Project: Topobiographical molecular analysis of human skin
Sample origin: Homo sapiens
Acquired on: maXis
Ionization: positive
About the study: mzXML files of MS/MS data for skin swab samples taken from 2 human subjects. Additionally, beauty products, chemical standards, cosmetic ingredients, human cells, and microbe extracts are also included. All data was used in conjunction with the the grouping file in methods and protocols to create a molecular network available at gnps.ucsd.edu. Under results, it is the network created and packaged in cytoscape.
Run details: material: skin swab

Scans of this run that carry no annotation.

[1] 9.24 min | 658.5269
119.0839:100 161.0954:95 173.1528:124 213.1650:72 214.1497:67 224.1709:64 227.1390:62 272.2639:64 283.2617:139 289.2482:72 309.2767:348 310.2806:180 311.2939:131 348.7650:70 360.2529:72 384.2276:64 389.3615:62 401.2282:342 409.3324:62 411.3620:193 412.3626:142 505.3441:62 640.4895:62 642.5541:85 655.4512:62 655.5046:88 656.5090:126 658.5199:999

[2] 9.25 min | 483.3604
95.0546:56 98.9866:40 141.1087:76 150.9058:45 151.1477:45 157.0061:40 175.0142:999 176.0182:120 177.0199:36 193.0280:103 225.1185:38 257.2487:40 283.1755:40 315.1700:78 329.1855:69 341.2648:34 391.3412:34 427.4031:42 435.3544:36 441.3585:36 465.3807:56 469.3558:38 480.2336:34 481.2187:34 481.2729:29 481.3696:71 483.3538:36

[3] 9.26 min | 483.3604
112.0865:43 125.0581:36 133.0777:37 141.1150:36 156.9984:36 175.0144:999 175.0795:39 176.0176:153 177.1144:39 185.1579:52 193.0252:110 194.0213:36 211.0986:43 259.9180:39 283.1746:78 315.1690:89 329.1843:37 333.3048:39 337.1013:46 344.2036:34 357.2589:36 429.0772:34 429.4109:52 445.3676:41 449.4266:36 469.3511:39 480.3967:34 481.3797:43

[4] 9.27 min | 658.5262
135.1198:78 173.1527:115 195.1045:72 214.1538:132 231.1988:78 233.1763:102 255.1736:113 269.2498:134 270.2499:78 283.2577:124 302.2430:72 307.2632:75 308.2702:118 309.2751:236 310.2753:97 311.2998:83 341.2745:164 365.1308:102 377.3333:75 411.3638:277 412.3662:220 429.2832:83 436.2314:78 515.0615:81 613.4676:75 614.4568:124 655.4247:75 658.5239:999

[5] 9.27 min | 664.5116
108.0826:36 117.0901:95 118.0938:36 157.1205:62 161.1306:48 173.1511:153 175.1353:63 235.2008:46 249.1845:36 269.2474:59 313.2698:37 325.2168:53 327.7530:39 328.2715:37 365.1333:48 391.1993:39 413.3825:37 649.4938:48 655.9977:200 656.4982:183 656.6096:42 656.9956:108 661.4696:88 661.5092:53 661.8521:61 662.4979:74 662.7987:35 664.5076:999

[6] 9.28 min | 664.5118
115.1110:97 117.0902:56 157.0208:26 173.1524:137 175.1333:54 231.1955:24 269.2463:25 269.7188:39 298.7451:35 337.1073:26 349.2475:27 356.7799:23 365.1404:23 393.3256:23 463.3617:24 655.9962:77 656.4996:142 656.9934:48 657.5073:23 658.4692:66 660.5300:28 661.4554:56 661.5331:37 661.8195:37 662.1979:26 662.5172:28 664.5100:999

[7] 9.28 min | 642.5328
119.0837:124 121.0961:124 139.1040:99 241.1398:188 267.1592:111 277.2148:541 278.2155:172 294.2125:130 295.2245:455 313.2720:999 314.2752:245 351.2524:563 352.2591:153 369.2616:283 370.2665:162 451.3838:105 477.3904:118 497.3789:105 589.4789:347 590.4778:105 607.4924:242 608.4982:274 609.5011:143 625.4979:137 627.4765:137 638.4651:108 640.4500:99 642.5323:430

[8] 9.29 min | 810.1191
111.1120:68 115.1128:115 117.0901:205 129.0537:90 133.0838:120 173.1521:453 175.1345:109 231.1925:128 233.1741:208 280.2404:76 283.2614:786 284.2651:287 311.1281:79 341.2686:109 365.1360:467 366.1368:98 377.1938:71 415.2260:109 541.3630:79 687.4316:90 731.5462:68 791.5936:106 793.5554:79 806.5484:85 807.5261:112 807.6582:79 808.5936:164 810.1122:999

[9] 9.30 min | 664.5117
115.1113:46 116.1178:19 117.0905:53 173.1518:80 174.1560:46 214.1560:19 231.1953:73 233.1712:20 241.1966:16 269.7150:36 298.7394:26 327.7584:27 328.2605:19 365.2360:17 443.8471:17 485.3475:21 655.9987:74 656.4968:112 657.0002:61 658.4732:25 659.4716:17 660.5374:22 661.5327:50 661.8423:23 662.4686:23 662.5204:17 662.5815:19 664.5096:999

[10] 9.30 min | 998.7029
105.0728:31 121.0619:33 139.1124:31 179.1104:34 269.7176:38 277.2176:72 314.2396:33 335.1751:33 335.2175:439 336.2256:84 351.2435:35 373.2318:38 375.2511:65 530.2791:33 546.3543:35 632.4841:34 685.4670:558 686.4723:292 687.4709:84 727.4710:47 804.7402:33 835.5529:51 987.1006:33 993.7390:57 994.7398:88 995.7314:55 996.8188:45 998.6961:999

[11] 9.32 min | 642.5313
95.0839:128 113.0946:210 121.1028:115 139.1117:216 201.1126:118 217.1598:140 259.2061:164 277.2147:392 278.2162:176 295.2277:222 296.2305:185 313.2724:999 314.2775:291 315.2762:161 351.2531:386 369.2601:176 452.3780:155 477.3867:118 497.3842:167 505.3883:143 589.4785:370 590.4865:310 607.4897:522 608.4858:152 625.5040:146 639.4576:164 639.5565:140 640.5071:200

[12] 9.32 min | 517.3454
98.9854:88 105.0327:123 105.0667:50 114.1036:47 115.0698:52 142.9989:66 149.1306:50 175.0139:50 177.0894:363 178.0925:59 178.1167:59 179.1025:93 194.1046:62 215.0244:85 217.0251:55 233.0322:78 246.1809:50 251.0447:546 252.0551:85 363.1711:112 369.3358:50 375.2048:55 377.1879:999 378.1845:216 379.2000:100 393.3693:50 477.3192:83 515.3664:180

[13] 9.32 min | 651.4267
115.0762:73 119.0860:146 125.1004:99 139.0702:80 145.0988:80 147.1246:80 173.1488:80 214.1526:83 217.1217:83 231.1988:121 243.1396:118 251.1816:80 273.2095:80 297.1681:134 303.2326:80 333.2979:86 337.1010:226 338.1087:194 362.2355:86 363.2201:73 370.7624:73 379.2545:146 380.2531:76 647.4850:159 648.4860:490 649.4046:89 649.4670:636 651.4228:999

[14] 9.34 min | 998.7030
105.0708:34 121.0988:82 131.0914:78 153.0873:34 162.1343:51 173.1099:37 207.1754:34 231.1864:38 277.2161:41 295.0967:34 295.2220:81 305.2127:48 335.2180:482 336.2225:116 337.2229:37 351.2493:39 375.2509:94 529.3503:34 628.4645:51 649.5108:35 685.4622:730 686.4639:392 687.4721:109 689.4878:65 993.7382:101 994.7433:245 995.7418:68 998.6978:999

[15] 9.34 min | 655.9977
115.1098:181 141.1132:332 173.1536:347 175.1341:140 214.1540:188 223.1289:170 231.1941:413 233.1741:195 243.1754:173 267.1592:181 269.7186:310 283.2596:195 298.7385:406 301.2256:173 309.2773:328 327.7581:140 328.2647:144 356.7784:162 401.2303:579 411.3596:258 412.3672:151 413.3708:151 443.8423:147 652.4152:324 653.4327:251 653.5239:339 654.4822:217 655.9931:999

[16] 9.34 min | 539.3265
111.0786:65 120.0905:65 151.1044:61 189.1070:71 193.1170:78 194.0326:71 208.0807:61 211.1306:97 221.1538:81 227.1994:61 239.1601:61 252.0552:81 253.0613:81 271.1334:65 314.0706:61 337.1024:71 337.3244:61 378.1872:120 379.1892:71 388.2051:71 393.2151:61 399.1635:71 436.4312:74 455.3270:65 465.3716:61 481.9867:61 537.5745:91 539.3240:999

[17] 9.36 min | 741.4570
105.0327:76 130.0539:51 138.1432:55 141.1103:53 146.1087:55 177.0898:93 178.0965:51 198.1248:59 205.1599:53 255.1641:65 261.2067:53 262.2052:53 283.2634:72 306.2519:57 310.2801:55 319.8006:70 337.1124:53 360.9700:67 378.1905:61 435.2728:63 533.4563:53 723.9976:51 735.0405:51 738.5050:70 738.5441:72 739.5400:59 739.5999:215 741.4547:999

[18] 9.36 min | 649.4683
112.0466:73 115.1125:122 116.1150:73 117.0914:143 142.0850:82 173.1497:161 218.0483:82 233.1806:110 243.1808:94 255.2282:149 262.1859:79 297.1686:88 310.2752:131 313.2716:152 337.0989:238 355.2809:323 361.2340:94 379.2498:213 411.3625:152 593.5127:238 594.5140:104 612.5261:186 630.5004:79 646.5042:94 646.8445:76 647.4357:113 647.4757:125 649.4669:999

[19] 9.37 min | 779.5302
177.0877:36 215.1486:24 233.0701:25 255.2331:39 274.1762:29 277.1603:39 296.2416:24 298.7435:27 301.7143:23 339.3225:70 340.3233:83 399.1747:31 417.1801:34 424.8336:25 441.2101:55 474.2697:29 540.4399:30 541.4380:28 636.4327:25 705.5486:30 720.5623:37 725.5305:30 759.5789:28 775.5955:32 776.5746:45 777.4676:234 777.5933:31 779.5278:999

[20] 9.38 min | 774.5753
101.0600:393 105.0347:169 111.0439:245 129.0539:169 183.1037:128 201.1130:213 247.2456:132 249.1970:136 273.1672:397 309.2687:128 339.3235:999 340.3263:277 377.1915:381 378.1947:120 401.2159:465 402.2139:128 467.1075:152 473.2723:498 474.2738:136 539.4252:349 540.4262:193 739.5425:249 740.5366:128 755.4786:221 757.5447:221 758.5438:249 771.6054:128 774.5688:281

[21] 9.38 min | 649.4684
103.0548:39 109.1030:36 115.1093:64 135.1188:40 149.0940:58 161.0826:37 185.1293:39 235.0890:57 269.7206:43 270.2219:37 271.2640:51 297.0938:55 298.7380:51 314.2738:42 337.0997:216 341.2644:46 355.2833:64 356.2840:40 359.2608:37 361.2759:43 364.2143:46 443.6960:40 593.5127:52 611.5231:60 639.4980:37 646.5098:49 647.4902:88 649.4627:999

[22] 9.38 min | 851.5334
117.0895:44 123.0477:44 133.0846:46 147.1124:50 175.1308:60 233.1836:44 246.1745:46 252.1370:46 261.1502:44 267.1595:44 281.2497:56 283.2616:284 284.2628:115 303.2011:44 337.0918:52 337.9450:48 365.1379:60 367.1379:48 387.1673:44 409.3521:48 425.1656:48 459.3082:44 559.4432:48 803.5838:70 816.6442:46 817.6558:48 849.5573:123 851.5262:999

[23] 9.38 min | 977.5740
105.0312:112 175.1486:61 177.0898:224 255.1550:61 256.1622:68 277.2125:80 295.2302:88 309.2831:61 351.2571:57 375.1137:58 377.1974:54 399.1756:55 417.1838:66 461.2220:139 477.2469:52 527.2228:233 528.2222:54 599.2823:427 600.2825:159 617.2930:359 618.2938:118 627.4542:69 645.4833:54 697.2610:151 837.4089:165 956.5884:60 957.6109:77 977.5723:999

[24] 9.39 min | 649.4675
103.0709:30 115.1124:30 117.0907:52 136.1223:35 161.1331:41 173.1475:52 175.1318:51 190.1157:36 191.2344:32 233.1753:45 290.7410:35 301.2139:61 313.2686:46 337.1022:159 337.2328:31 337.2583:32 338.1011:38 355.2839:134 356.2916:48 357.2852:31 378.2238:32 406.2174:47 593.5195:32 629.4707:46 645.5065:35 647.4567:38 647.5106:56 649.4626:999

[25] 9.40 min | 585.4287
103.0548:120 105.0332:162 141.1122:107 142.9941:90 145.1212:213 146.1255:90 175.0127:303 175.1283:98 176.0195:115 177.0882:192 177.2050:94 178.0907:145 181.0820:102 255.2283:226 283.2622:278 293.1767:115 301.1560:196 302.2050:94 389.3023:98 399.2187:94 445.2686:431 446.2839:120 520.3995:94 567.5324:102 582.4533:115 582.9099:94 583.3564:158 585.4284:999

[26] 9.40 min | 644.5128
101.0598:107 111.0428:141 129.0528:310 167.1159:96 201.1088:179 231.1963:127 256.1985:121 269.2128:158 271.2084:96 283.2649:93 297.2710:155 301.2173:93 309.2827:124 313.2762:176 323.2371:86 329.1510:100 341.2668:999 342.2700:310 343.2811:141 355.2877:451 373.2942:179 415.3190:90 483.3196:96 627.4814:610 628.4897:331 629.4776:96 641.5280:103 644.5092:324

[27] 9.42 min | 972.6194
105.0312:190 106.0328:196 111.0410:99 129.0531:193 153.0275:160 175.0106:208 177.0900:563 183.0977:150 201.1072:241 255.1579:138 321.0731:162 345.1281:117 377.1958:160 527.2228:226 528.2300:126 577.2978:626 578.3036:277 579.3036:123 599.2800:484 600.2808:141 617.2896:611 618.2942:120 835.5480:144 837.4117:169 955.5848:999 956.5972:737 970.6473:102 970.7679:111

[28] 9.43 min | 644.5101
101.0577:102 111.0434:141 117.0921:51 173.1591:53 201.1120:85 215.1270:64 227.1325:51 230.1516:49 255.1894:107 309.2823:56 337.3059:53 341.2652:999 342.2713:286 345.2686:60 347.2701:53 355.2815:551 356.2890:117 426.3062:56 439.3717:70 465.3293:70 469.3197:105 483.3325:94 501.3354:81 627.4787:679 628.4824:167 629.4886:56 642.4857:79 644.5042:220

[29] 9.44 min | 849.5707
101.0604:68 109.0989:106 111.0429:121 112.0487:63 141.0536:56 141.1111:56 177.0966:58 197.0377:56 283.2651:131 309.2829:68 317.2140:58 319.2072:58 349.1622:86 354.1768:61 355.2851:61 362.1685:58 493.1942:61 509.3125:73 548.3077:61 549.6725:58 577.3769:83 578.4082:58 699.5172:61 723.4241:68 724.4194:68 846.6404:66 847.5677:109 849.5666:999

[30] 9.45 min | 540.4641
99.0425:51 101.0502:56 105.0621:54 113.0591:49 119.0844:58 133.1002:64 147.1150:62 161.0955:49 165.1316:45 166.1254:49 175.0137:92 175.1122:88 177.0880:51 193.0314:49 193.1203:240 194.1202:51 211.1321:999 212.1350:79 218.1718:45 221.1479:47 239.1600:45 316.1740:88 327.2071:49 474.3829:54 478.3098:56 505.4224:69 538.4313:107 538.5153:47
